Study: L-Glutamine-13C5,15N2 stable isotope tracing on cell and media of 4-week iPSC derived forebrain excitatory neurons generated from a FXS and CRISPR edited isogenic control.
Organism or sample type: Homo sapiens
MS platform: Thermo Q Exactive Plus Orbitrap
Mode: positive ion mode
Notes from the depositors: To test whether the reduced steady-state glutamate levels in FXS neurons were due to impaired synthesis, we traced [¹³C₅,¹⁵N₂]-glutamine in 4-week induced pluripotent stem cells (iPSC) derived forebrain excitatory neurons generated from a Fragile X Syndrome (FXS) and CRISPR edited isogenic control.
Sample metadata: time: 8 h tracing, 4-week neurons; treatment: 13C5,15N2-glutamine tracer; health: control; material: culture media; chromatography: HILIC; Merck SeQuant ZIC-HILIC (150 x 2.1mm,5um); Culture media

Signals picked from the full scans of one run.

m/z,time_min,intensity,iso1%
427.106,8.63,4.3e6,17
171.149,8.63,3.2e6,-
389.121,8.63,2.2e6,12
162.076,8.65,4.7e6,-
550.206,8.65,3.0e6,22
166.026,8.65,1.2e6,-
184.065,8.67,7.9e6,-
184.085,8.67,2.6e6,-
184.060,8.67,1.5e6,-
183.994,8.67,1.0e6,-
184.099,8.67,9.8e5,-
74.097,8.70,7.6e6,-
144.066,8.70,2.2e6,-
134.045,8.70,1.8e6,-
399.144,8.79,2.4e6,17
171.149,8.82,3.1e6,-
171.149,8.89,3.1e6,-
116.071,8.91,3.6e6,-
428.037,8.91,1.6e6,11
489.115,8.91,1.1e6,23
74.097,8.94,7.1e6,-
132.102,8.94,1.0e6,-
104.107,8.96,3.2e6,-
212.043,8.99,1.5e7,5
114.067,8.99,5.8e6,5
116.071,9.03,3.5e6,-
205.084,9.03,1.1e6,10
88.076,9.06,4.9e6,-
211.084,9.06,1.2e6,9
72.081,9.08,2.0e6,-
156.077,9.11,6.3e6,-
162.097,9.11,9.1e5,-
74.097,9.20,6.9e6,-
74.097,9.25,7.4e6,-
142.027,9.28,1.1e7,2
283.045,9.28,1.6e6,5
116.071,9.30,3.4e6,-
74.097,9.40,9.9e6,5
104.107,9.42,7.2e6,-
171.149,9.42,3.4e6,-
111.092,9.49,2.1e6,-
72.081,9.49,1.9e6,-
90.092,9.51,1.0e6,-
114.092,9.54,4.1e6,-
223.075,9.59,2.1e6,7
123.056,9.63,2.3e6,-
72.081,9.63,2.3e6,-
104.107,9.66,9.3e7,6
131.118,9.66,1.6e7,7
114.092,9.66,6.6e6,7
116.071,9.71,3.4e6,-
88.076,9.75,5.5e6,-
90.092,9.75,1.6e6,-
508.003,9.83,9.0e6,13
529.970,9.83,1.1e6,23
570.999,9.83,9.4e5,25
265.112,9.87,7.7e6,12
222.116,9.87,5.9e6,11
122.072,9.87,2.6e6,7
267.174,9.87,1.2e6,15
144.048,9.87,1.0e6,-
88.076,9.92,5.7e6,-
171.149,9.92,3.6e6,-
136.062,9.95,6.1e6,-
111.092,10.04,2.6e6,-
130.159,10.12,1.7e6,-
87.092,10.14,9.1e5,-
116.071,10.16,3.6e6,-
305.098,10.19,1.9e7,12
350.156,10.19,1.5e7,14
148.061,10.19,6.8e6,7
327.080,10.19,3.6e6,12
130.050,10.19,1.4e6,6
84.045,10.19,1.1e6,6
74.097,10.29,9.4e6,-
88.076,10.31,5.8e6,-
171.149,10.31,3.5e6,-
74.097,10.36,8.8e6,-
242.642,10.36,1.4e6,27
115.123,10.46,1.6e6,-
130.159,10.48,1.7e6,-
203.150,10.55,9.0e5,11
74.097,10.58,9.3e6,-
88.076,10.58,5.7e6,-
171.149,10.62,3.4e6,-
116.071,10.70,4.0e6,-
613.159,10.70,3.8e6,-
614.160,10.70,2.7e6,57
618.176,10.70,2.2e6,-
619.175,10.70,1.7e6,49
616.170,10.70,1.2e6,-
617.169,10.70,1.0e6,-
171.149,10.77,3.3e6,-
130.159,10.84,1.6e6,-
88.076,10.96,5.8e6,-
74.097,11.01,9.7e6,-
111.092,11.01,2.6e6,-
104.107,11.23,1.5e6,-
189.160,11.26,2.1e6,10
100.113,11.28,1.2e6,-
